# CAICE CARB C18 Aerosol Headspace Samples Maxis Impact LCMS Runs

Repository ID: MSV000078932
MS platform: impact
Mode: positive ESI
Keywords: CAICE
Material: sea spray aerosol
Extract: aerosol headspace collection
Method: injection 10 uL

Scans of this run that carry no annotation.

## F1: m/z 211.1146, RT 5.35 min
197.1071	762
197.0805	378
196.1000	999
195.0902	985
194.0682	628
193.8036	385
184.0915	560
183.0902	722
181.0785	668
178.0926	418
170.1008	391
143.0786	405
142.9550	567
109.1055	412

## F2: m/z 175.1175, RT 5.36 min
146.0836	42
145.0758	144
133.0710	116
132.0683	999
131.0606	250
119.0586	54
104.0510	22

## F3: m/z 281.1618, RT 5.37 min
264.0815	116
220.0186	98
219.0943	127
217.0801	115
214.0886	102
213.0743	106
209.1047	98
173.0683	106
172.0616	116
171.0633	999
160.0304	98
148.0788	100
136.9352	102
121.0336	125

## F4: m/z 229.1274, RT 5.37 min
229.1298	247
227.1215	212
220.0792	247
212.0661	204
196.1034	312
184.1007	280
173.1042	635
172.1009	999
171.0912	483
169.0771	255
158.0837	342
157.0804	215
144.0668	247
133.0737	193

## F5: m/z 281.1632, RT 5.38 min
279.2356	60
279.0987	51
261.1029	119
248.1157	60
225.1119	55
220.2013	53
219.0922	61
215.0701	52
177.0008	53
173.0783	79
172.0685	134
171.0632	999
136.0615	52
133.0790	71

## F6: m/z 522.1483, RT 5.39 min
505.1544	245
504.1553	374
488.1725	125
488.1390	132
487.1546	324
478.2401	117
477.1651	253
476.1609	999
462.1606	102
462.1473	123
353.1432	133
338.1265	185
302.1244	108
225.0791	142

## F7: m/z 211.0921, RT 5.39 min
195.0912	661
194.0719	711
187.0448	466
184.0907	847
183.0830	788
181.0764	999
180.0751	542
172.8662	457
168.0939	644
167.0592	813
155.0756	483
143.8789	559
143.0547	466
61.0105	474

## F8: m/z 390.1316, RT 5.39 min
374.2300	86
373.1932	75
373.1161	170
349.1834	80
349.1216	680
291.1466	92
282.6921	75
273.0979	162
272.0948	999
255.1181	83
241.0114	74
214.1175	74
133.0751	130
119.0619	147

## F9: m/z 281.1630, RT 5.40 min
272.0952	261
261.1041	223
221.1095	313
219.0892	456
201.0779	254
197.1049	376
195.0737	233
183.0682	303
174.9108	223
171.0632	999
157.0945	240
147.0917	296
116.9798	233
98.9709	397

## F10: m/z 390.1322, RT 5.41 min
363.1307	95
350.1143	159
349.1195	999
298.1188	97
298.0924	145
297.0992	230
284.0998	123
283.0966	207
273.0895	93
272.0962	503
149.0245	123
132.0688	146
119.0769	107
119.0585	265

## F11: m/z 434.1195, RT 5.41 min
418.1119	270
417.1091	999
415.2469	77
414.1545	73
391.1294	109
390.1176	147
389.1189	492
375.1201	80
374.1249	249
373.1188	816
372.1229	67
285.0770	67
257.0839	183
245.0828	71

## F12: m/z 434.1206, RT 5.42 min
418.1113	380
417.1108	999
391.1288	192
390.1187	368
389.1144	768
374.1210	244
373.1208	935
347.1241	59
316.0836	58
300.0861	136
285.0796	159
257.0822	192
245.0848	116
129.0465	60

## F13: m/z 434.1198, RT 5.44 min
418.1154	273
417.1114	999
390.1165	198
389.1163	516
375.1109	213
374.1224	198
373.1204	676
317.1772	156
300.0937	177
285.0849	231
257.0786	181
245.0751	196
211.0730	167
159.0983	188

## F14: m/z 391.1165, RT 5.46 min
389.1512	97
374.1250	96
364.1371	156
363.1353	999
350.1219	68
349.1202	304
298.1101	114
284.1083	121
283.0972	231
272.0972	61
259.0936	80
258.0887	452
257.0843	439
247.0948	115

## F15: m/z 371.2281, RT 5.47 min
369.1891	376
369.1627	314
353.1580	319
329.1969	999
325.1285	338
289.2125	300
278.1169	342
252.0989	342
215.1460	295
185.1081	542
183.0871	323
129.8365	309
122.0399	347
98.9771	428

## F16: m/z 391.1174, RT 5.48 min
375.1299	30
374.1262	121
373.1216	52
365.1391	46
364.1396	252
363.1358	999
349.1210	92
273.0790	29
259.0934	89
258.0902	445
257.0830	474
247.0988	78
245.0825	24
119.0591	28

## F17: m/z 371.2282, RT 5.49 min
369.2650	496
329.1948	999
306.0593	528
300.1082	585
297.1219	479
285.1384	520
279.0530	496
241.1753	479
241.1536	496
240.1295	666
223.0966	585
187.1157	544
186.0292	520
147.0935	585

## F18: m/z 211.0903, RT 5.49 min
209.1014	505
197.1008	828
196.1030	933
195.0971	981
194.0726	799
192.0650	552
184.0918	609
170.0732	552
167.0570	999
142.9454	505
136.9422	514
131.0654	561
130.9655	505
107.0677	514

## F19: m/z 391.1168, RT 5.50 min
375.1244	41
374.1249	129
373.1244	62
365.1448	43
364.1386	250
363.1371	999
350.1250	95
349.1213	252
283.0990	49
271.1051	48
259.0948	64
258.0902	507
257.0807	552
247.0983	82

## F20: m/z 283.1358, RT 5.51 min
255.1164	553
241.0965	212
240.0915	410
237.1046	425
223.1198	454
212.1257	221
211.1252	999
210.1144	313
209.1077	545
196.1004	482
195.0926	204
171.0935	219
131.0836	231
98.9797	694

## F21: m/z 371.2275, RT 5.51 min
332.1202	428
329.1837	510
288.9962	288
253.1357	407
242.0463	288
231.0947	304
213.1673	324
191.1331	366
182.9688	294
147.0943	999
135.1181	319
133.0696	304
121.9301	283
119.0593	391

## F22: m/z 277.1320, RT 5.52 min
275.1025	128
260.1010	117
259.1368	65
259.0976	314
201.0461	51
197.0952	54
196.1098	50
173.9674	73
163.0456	74
158.9353	67
150.0219	127
149.0224	999
132.9554	69
121.0315	123

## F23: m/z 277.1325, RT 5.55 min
272.0856	145
260.1121	235
259.0995	182
255.1264	182
233.1609	166
229.1462	148
183.0893	142
182.1144	142
159.1023	148
151.0262	174
149.0230	999
145.0717	206
114.9493	142
98.9746	264

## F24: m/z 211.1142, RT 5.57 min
198.1158	339
197.1087	313
196.1016	999
195.0945	392
184.0928	293
183.0923	787
181.0802	345
170.0756	180
169.0781	192
168.0803	192
167.0601	295
145.0750	194
135.0360	141
130.9615	216

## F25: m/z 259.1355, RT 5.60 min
213.1397	999
211.1251	89
199.1152	102
198.1141	509
197.1120	158
196.1118	98
185.1075	121
184.0983	200
183.0913	555
182.0927	89
171.0898	256
158.0837	97
147.0995	110
98.9742	191

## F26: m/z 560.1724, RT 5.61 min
544.1984	409
543.1827	999
542.1816	442
535.7339	295
532.2025	466
529.1616	347
436.1288	352
434.1463	295
298.1045	409
297.0998	494
266.1150	309
249.0770	433
235.0973	490
211.1012	328

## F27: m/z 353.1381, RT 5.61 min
341.1522	221
338.1295	221
337.1217	262
336.1221	360
312.1225	416
297.0970	177
271.0907	256
235.0963	180
224.1065	273
198.1038	171
183.0818	253
170.0710	999
131.0614	210
129.0442	226

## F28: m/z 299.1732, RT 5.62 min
283.2208	282
281.0908	542
272.0978	533
271.0979	999
270.0904	309
223.0876	278
198.1211	287
184.1003	318
170.1189	282
153.0787	309
145.0728	470
136.0871	287
133.0749	556
109.0689	358

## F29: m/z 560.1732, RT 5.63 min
545.1678	383
544.1694	367
543.1907	632
543.1506	470
542.1848	502
533.2062	405
510.9825	378
504.1888	362
297.1039	999
264.0955	653
263.1622	367
263.0982	383
249.0808	427
119.0647	351

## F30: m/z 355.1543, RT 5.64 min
353.1494	535
352.1428	351
341.1462	235
340.1428	211
339.1364	347
338.1351	448
337.1199	253
324.1244	240
323.1144	193
263.1175	743
262.1106	402
248.0954	233
237.1144	207
235.1001	999

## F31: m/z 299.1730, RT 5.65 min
297.1093	350
283.1359	256
283.1071	389
272.0979	393
271.0956	240
241.2278	260
223.1263	323
185.1081	323
183.1302	236
171.0867	260
169.0726	236
143.0660	260
133.0751	999
130.0791	244

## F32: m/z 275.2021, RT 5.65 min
257.2055	248
175.1230	154
173.1059	139
159.0921	228
149.9626	185
149.1047	337
143.0631	137
135.0902	222
134.0776	191
133.0754	999
123.1135	158
109.0946	156
109.0703	228
93.0711	143

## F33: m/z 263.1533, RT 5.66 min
261.1145	999
239.0644	77
234.0972	73
174.0764	78
163.0338	73
145.0121	96
144.0689	137
143.0607	273
132.0644	72
131.0553	120
119.0591	195
102.9716	82
98.9725	109
87.9313	78

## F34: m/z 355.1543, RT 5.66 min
353.1517	226
352.1429	220
340.1466	218
339.1377	416
338.1367	441
326.1451	240
325.1239	208
324.1221	422
299.1188	234
263.1169	663
262.1099	432
249.1100	293
237.1186	219
235.0982	999

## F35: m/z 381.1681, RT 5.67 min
291.0027	114
283.1133	190
279.0834	126
266.1119	156
265.0987	268
233.1643	283
227.0288	166
215.1571	413
149.0223	999
145.0734	190
134.0794	215
133.0780	508
132.0029	120
112.1350	116

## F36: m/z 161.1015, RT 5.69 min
159.0910	32
156.0730	33
146.0821	193
145.0764	300
133.0698	131
132.0682	999
131.0824	41
131.0601	224
121.0075	50
120.0817	37
119.0580	102
118.0463	33
101.9049	44
100.8956	31

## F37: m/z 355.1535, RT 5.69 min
342.1142	999
311.1273	562
283.0889	554
263.1207	492
262.1128	695
258.1020	539
256.9718	585
239.1262	476
236.1119	757
235.1037	593
229.8209	492
227.0152	687
212.0771	554
119.0609	648

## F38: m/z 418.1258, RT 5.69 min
403.1180	70
402.1182	260
401.1160	825
375.1333	108
374.1248	442
373.1205	999
300.0880	22

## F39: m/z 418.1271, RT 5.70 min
403.1210	32
402.1184	176
401.1163	574
375.1299	85
374.1251	377
373.1220	999
300.0902	21

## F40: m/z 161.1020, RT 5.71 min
159.0961	87
147.0826	69
146.0818	217
145.0762	356
144.0668	61
143.0547	63
133.0731	103
132.0674	999
131.0928	56
131.0596	576
126.9188	58
119.0607	127
104.0466	58
99.0940	55

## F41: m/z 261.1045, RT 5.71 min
245.1354	111
245.0849	202
241.1663	147
201.1475	120
194.2082	125
189.1261	166
145.0875	161
144.0594	145
143.0605	999
130.0373	164
119.0607	175
116.9850	111
116.0509	141
98.9746	395

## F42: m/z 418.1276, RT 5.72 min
403.1223	24
402.1180	163
401.1163	527
375.1317	81
374.1254	372
373.1222	999
300.0895	21

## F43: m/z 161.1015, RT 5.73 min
146.0835	147
145.0758	314
144.0676	44
143.0645	42
133.0708	145
132.0679	999
131.0599	313
119.0596	151
118.0441	50
104.0573	49
98.9748	59
92.0475	42
47.9431	49
47.0276	43

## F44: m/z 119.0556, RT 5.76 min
119.0595	999
102.0353	63
93.0499	70
92.0471	144
86.0320	60

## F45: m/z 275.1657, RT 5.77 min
273.1686	63
261.2228	51
245.0846	101
227.1509	48
174.0002	48
171.0833	55
159.0920	68
149.0735	109
142.9479	54
132.9594	77
132.0645	185
131.0606	999
104.0506	94
71.8943	48

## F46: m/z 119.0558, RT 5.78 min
98.9750	220
93.0506	486
92.0497	999

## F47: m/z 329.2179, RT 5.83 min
327.1054	606
298.1099	662
261.1039	595
242.1057	572
223.0016	595
215.0527	628
189.1368	662
187.0857	876
187.0123	707
175.0117	820
169.0804	595
133.0733	696
131.0676	606
119.0574	999

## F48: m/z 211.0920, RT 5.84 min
195.0792	876
194.0720	846
193.1259	642
187.1347	581
184.9187	530
184.0888	805
182.0849	683
173.0520	530
170.0792	550
167.9832	571
167.0585	999
143.0643	764
140.9590	683
132.9755	591

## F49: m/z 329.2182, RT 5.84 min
327.1629	454
313.1480	590
285.1157	946
285.0737	514
265.1709	500
212.0855	567
199.1189	454
195.1374	447
194.1220	454
187.0892	999
169.0804	567
159.0877	492
147.0945	500
146.0818	583

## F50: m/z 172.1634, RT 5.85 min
161.1006	46
158.0807	28
146.0856	58
145.0759	201
135.1168	22
133.0971	28
132.0681	999
131.0601	389
119.0614	38
117.0780	20
104.0503	29
99.0899	27
83.0643	21

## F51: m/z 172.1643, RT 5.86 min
172.1649	35
158.0829	25
146.0838	38
145.0770	168
133.0766	26
132.0685	999
131.0605	338
119.0594	71
104.0509	26

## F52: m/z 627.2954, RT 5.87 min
565.3156	210
369.1590	296
352.1508	262
351.1485	999
337.1254	207
333.1380	754
325.1651	193
325.1301	200
321.1444	224
313.0984	322
307.1608	262
295.0851	329
289.1513	296
277.0773	267

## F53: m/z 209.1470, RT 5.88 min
196.1065	491
194.1290	549
193.1229	999
184.0884	728
181.0773	653
179.1067	485
167.0540	653
164.0832	393
156.0636	375
151.1166	439
151.0787	410
143.0857	537
105.9614	375
97.9647	560

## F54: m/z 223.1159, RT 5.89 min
221.1047	495
220.0977	327
208.1020	902
207.0919	999
198.0635	224
193.0691	224
165.0892	207
161.0945	521
149.0187	324
146.0682	231
131.0593	484
121.0423	220
105.0698	358
92.0463	237

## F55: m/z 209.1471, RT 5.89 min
202.9959	551
196.1027	668
194.1333	507
193.1239	999
189.1312	448
185.1016	639
184.0847	463
170.0747	566
156.0454	448
139.0797	713
135.0358	455
132.0597	441
125.0281	455
108.0184	441

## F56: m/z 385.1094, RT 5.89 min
383.2081	633
367.1852	833
344.7701	689
331.1313	666
300.1218	677
281.9437	722
276.0084	622
227.0255	999
224.0272	622
193.1700	744
189.0738	622
187.9734	666
181.0879	677
79.8764	644

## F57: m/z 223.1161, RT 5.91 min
221.1088	999
220.0988	703
219.0849	370
208.0992	419
207.0882	364
206.0876	376
204.0805	352
200.9882	358
198.0639	900
149.0920	358
143.0585	678
119.0592	518
105.0728	345
98.9739	401

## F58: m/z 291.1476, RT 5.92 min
289.1097	158
276.0414	133
273.1156	117
248.1005	443
247.0973	999
189.0984	109
178.9284	123
165.0552	103
162.0669	121
151.9980	107
137.1012	103
133.0781	158
132.9549	133
120.0467	107

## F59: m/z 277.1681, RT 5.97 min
277.1656	198
261.1184	96
257.7506	110
225.0704	96
213.1121	95
203.0528	107
193.0210	100
175.0802	140
162.0518	105
149.0239	999
132.0714	152
121.0260	237
116.9340	93
99.9823	103

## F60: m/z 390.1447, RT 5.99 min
390.1490	144
388.1446	114
387.2285	96
387.1216	96
373.1290	105
349.1226	999
284.1082	103
283.0918	195
271.0971	188
241.1784	96
213.1556	96
211.0935	95
161.0009	90
147.0473	93

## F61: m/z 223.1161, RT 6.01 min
221.1068	48
209.1026	28
208.0978	114
207.0919	180
196.0936	149
195.0925	999
194.0852	58
183.0952	29
182.0810	33
181.0749	49
180.0658	74
179.0585	38
169.0758	52
167.0711	29

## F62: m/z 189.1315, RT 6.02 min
174.1000	159
159.0911	239
158.0841	181
146.0822	241
144.0698	368
141.0842	148
141.0071	162
139.1126	181
133.0734	156
132.0677	999
131.0585	211
126.9142	145
109.0985	255
104.0546	165

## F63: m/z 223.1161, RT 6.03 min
209.1021	27
208.1007	121
207.0916	107
196.0936	72
195.0937	999
194.0845	89
193.0739	34
182.0839	36
181.0748	84
180.0677	31
168.0678	67
149.0216	27
119.0508	24
98.9760	33

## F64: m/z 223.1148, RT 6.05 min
210.1266	93
209.1027	88
208.1005	209
207.0921	120
203.0980	84
196.0938	174
195.0914	999
194.0803	154
189.0356	96
180.9462	102
173.0598	102
168.0686	84
149.0236	102
119.0574	91

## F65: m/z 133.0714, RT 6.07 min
131.0618	468
119.0575	356
118.0521	601
116.0517	122
115.0598	125
101.1333	116
93.0576	214
92.0741	111
92.0485	999
88.8774	129
77.0456	122
60.9654	111
50.0352	127
47.0645	116

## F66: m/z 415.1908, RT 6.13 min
374.7764	690
373.1211	765
353.2027	690
232.1356	740
181.0558	678
175.1237	999
159.0882	937
148.0953	728
147.0888	987
146.0865	925
146.0433	703
145.0812	801
145.0146	703
119.0768	740

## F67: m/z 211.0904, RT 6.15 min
209.1114	690
196.1222	500
195.0927	763
195.0703	472
194.0890	999
194.0683	645
182.0823	490
181.0877	472
172.1142	490
168.9409	527
154.0522	554
152.0962	527
143.1001	545
131.0586	790

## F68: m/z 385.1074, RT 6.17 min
372.1287	638
371.1664	616
360.2325	606
345.0729	659
327.0980	638
315.0617	574
310.0449	574
250.1261	585
223.0836	914
166.0877	659
157.0032	616
133.0796	776
131.9935	595
131.0402	999

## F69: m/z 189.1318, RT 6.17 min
175.1300	118
174.1235	111
171.1083	104
146.0843	220
145.0743	132
135.0058	102
134.9365	104
133.0672	129
132.0694	999
131.9501	120
131.0618	286
121.9651	132
118.0677	109
97.0633	118

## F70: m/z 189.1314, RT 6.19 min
178.0526	94
160.0980	101
159.0870	204
146.0855	157
145.0775	152
133.1084	104
133.0745	151
132.9983	91
132.0673	999
131.0581	318
128.1019	109
121.0400	94
119.0642	86
105.0672	161

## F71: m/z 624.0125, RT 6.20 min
622.0272	999
558.0142	51
541.0087	38
540.0042	124
477.9929	43
475.9936	45
455.9815	34
415.9735	27
413.9691	29
393.9670	45
269.9388	25

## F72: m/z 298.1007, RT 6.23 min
271.0941	999
270.9802	395
262.1204	395
246.0825	416
237.0609	389
220.7563	437
196.0970	451
171.0878	402
156.9959	389
150.0550	430
147.9748	409
129.1125	389
108.0722	527
98.9745	451

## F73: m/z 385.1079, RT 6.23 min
381.8004	730
344.1190	973
285.0981	666
277.1594	678
239.0386	999
227.1065	858
224.0958	768
221.0046	717
201.0880	794
187.1130	678
182.0393	704
175.0172	678
119.0445	717
108.0970	832

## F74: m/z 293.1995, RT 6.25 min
247.0982	999
229.0314	170
227.9353	227
227.1013	200
220.1007	221
184.1056	163
157.0580	257
149.0256	781
147.0865	166
139.0501	245
119.0009	163
118.9618	182
107.0903	173
104.9796	297

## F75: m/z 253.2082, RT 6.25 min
211.1690	59
209.1893	63
197.1542	64
195.1429	74
169.1223	65
167.1051	83
155.1127	53
153.1285	74
153.0914	138
142.0943	95
141.0904	999
127.0743	169
113.0580	179
109.0984	79

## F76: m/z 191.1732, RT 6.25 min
189.1373	185
172.0931	100
149.1365	220
145.0762	117
135.1172	356
133.1016	356
133.0668	130
132.0664	433
131.0606	214
121.0991	159
120.0947	327
119.0845	471
107.0852	159
105.0672	999

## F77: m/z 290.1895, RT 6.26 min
247.0987	488
245.1085	239
227.0959	659
209.0849	502
175.0643	451
165.0574	212
157.0551	999
153.1266	348
141.0217	266
139.0398	947
135.1178	527
107.0836	313
100.9891	340
97.0619	204

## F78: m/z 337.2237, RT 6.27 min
318.1470	726
315.1039	741
299.2094	802
277.1624	832
268.1296	893
262.1297	726
238.1242	817
202.1071	726
196.1163	999
169.0854	757
153.1351	848
116.9854	696
112.9998	787
109.0667	772

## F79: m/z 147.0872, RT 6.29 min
133.0706	79
132.0684	999
131.0605	543
119.0597	122
104.0485	48
92.0466	23

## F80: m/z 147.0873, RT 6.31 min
133.0709	77
132.0682	999
131.0602	457
119.0593	124
104.0481	37

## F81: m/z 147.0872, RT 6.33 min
133.0718	87
132.0686	999
131.0607	568
119.0596	160
104.0491	32
92.0474	21

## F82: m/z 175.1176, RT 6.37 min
159.0907	36
146.0808	46
145.0761	158
133.0720	88
132.0684	999
131.0602	266
119.0602	65

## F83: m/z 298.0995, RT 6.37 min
281.0717	219
274.9759	351
272.1205	226
271.0982	219
265.1659	245
225.1347	332
225.0971	200
205.0599	207
185.1040	999
183.0889	347
167.0181	264
161.0710	211
121.0292	215
98.9751	343

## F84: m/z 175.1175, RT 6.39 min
146.0829	55
145.0765	99
133.0712	96
132.0686	999
131.0601	269
119.0608	62

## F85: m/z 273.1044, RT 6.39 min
271.1009	999
257.0965	310
256.0884	302
255.1772	344
248.0516	268
247.0964	404
246.1185	255
246.1103	272
219.0900	383
206.9933	255
170.0825	285
155.0601	366
119.0573	429
79.0379	247

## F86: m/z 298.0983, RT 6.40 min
284.1150	389
281.0829	316
272.1007	298
271.0983	999
256.9699	280
210.1152	325
209.1053	289
198.0483	362
172.0947	417
168.0540	398
155.9485	302
153.0540	353
132.0712	307
120.0270	280

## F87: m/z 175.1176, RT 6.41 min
146.0839	30
145.0756	170
133.0715	105
132.0681	999
131.0600	266
119.0593	57

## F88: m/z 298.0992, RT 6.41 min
290.1023	907
289.0844	999
284.1142	707
283.0934	584
271.0999	945
259.1137	469
252.1003	730
210.1069	469
196.0523	461
187.1263	530
185.0078	469
181.0209	492
171.0980	469
125.0681	454

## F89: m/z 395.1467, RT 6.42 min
379.1398	386
378.1357	886
377.1536	886
350.1178	606
349.1173	999
338.1335	351
322.1160	235
303.1071	372
302.1039	378
301.0856	440
277.1090	241
257.0813	256
161.0678	440
119.0610	238

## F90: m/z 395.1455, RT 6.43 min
379.1331	217
378.1389	824
377.1469	458
350.1242	264
349.1183	999
303.1233	301
302.1041	324
284.1082	237
274.1014	212
260.1183	262
257.0827	289
250.0981	301
235.1019	379
161.0730	354

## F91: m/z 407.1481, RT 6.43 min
391.1422	181
390.1542	294
389.1515	999
363.1433	80
357.0845	77
349.0925	75
331.0119	72
290.1194	90
289.1182	72
234.9040	79
225.0880	94
145.0764	81
144.0643	84
143.0603	245
